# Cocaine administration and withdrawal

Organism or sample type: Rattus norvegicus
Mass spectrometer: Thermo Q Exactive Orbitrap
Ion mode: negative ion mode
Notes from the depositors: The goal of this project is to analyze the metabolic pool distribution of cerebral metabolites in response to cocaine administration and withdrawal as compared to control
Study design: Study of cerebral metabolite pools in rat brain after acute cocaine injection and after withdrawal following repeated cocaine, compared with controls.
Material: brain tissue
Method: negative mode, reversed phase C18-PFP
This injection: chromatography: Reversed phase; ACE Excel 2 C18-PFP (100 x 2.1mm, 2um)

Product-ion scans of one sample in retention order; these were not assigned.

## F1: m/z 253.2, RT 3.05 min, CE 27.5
131.0 100
209.2 37
74.0 15
178.0 9
113.0 8
208.5 7
210.1 7
217.2 5
234.6 5
132.0 5
235.2 4

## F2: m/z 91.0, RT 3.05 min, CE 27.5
90.9 100
71.0 7
58.9 6
88.9 5

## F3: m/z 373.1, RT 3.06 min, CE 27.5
241.0 100
255.1 99
283.1 16
257.0 14
285.1 11
243.2 11
355.2 7

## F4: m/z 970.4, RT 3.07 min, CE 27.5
952.2 100
953.1 35
786.0 31
737.2 26
777.5 8
738.1 8
961.0 7
786.8 7
349.2 6
746.1 5
776.8 5

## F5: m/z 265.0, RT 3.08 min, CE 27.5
194.0 100
205.9 13
195.0 10
223.0 4
152.0 4

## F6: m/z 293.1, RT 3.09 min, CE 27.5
249.0 100
250.0 15

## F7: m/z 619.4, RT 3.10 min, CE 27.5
575.4 100
576.4 43
226.2 27
601.2 24
448.3 19
504.3 18
409.4 17
357.2 13
365.3 13
208.3 13
505.3 11
211.2 10
414.2 9
340.3 8
562.4 7
588.0 7
300.9 7
264.3 7
454.4 7
600.1 6
212.2 6
392.2 6

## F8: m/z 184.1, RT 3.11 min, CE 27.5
165.1 100
139.0 94
89.0 51
108.9 28
141.0 21
140.1 21
184.2 14
124.9 13
155.3 9
93.0 7
135.0 7
171.0 7
101.1 6
56.9 6
122.9 6
69.0 5
117.0 5
154.0 5
127.1 4
165.8 4
156.1 3
112.9 3

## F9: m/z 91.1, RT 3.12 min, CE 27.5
90.9 100
71.0 10
58.9 6
89.0 5

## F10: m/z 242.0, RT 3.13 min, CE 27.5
225.0 100

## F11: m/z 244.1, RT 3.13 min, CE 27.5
227.1 100
225.9 7

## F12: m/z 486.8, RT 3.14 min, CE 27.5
242.0 100
244.0 63
243.0 30
224.9 6
227.0 4
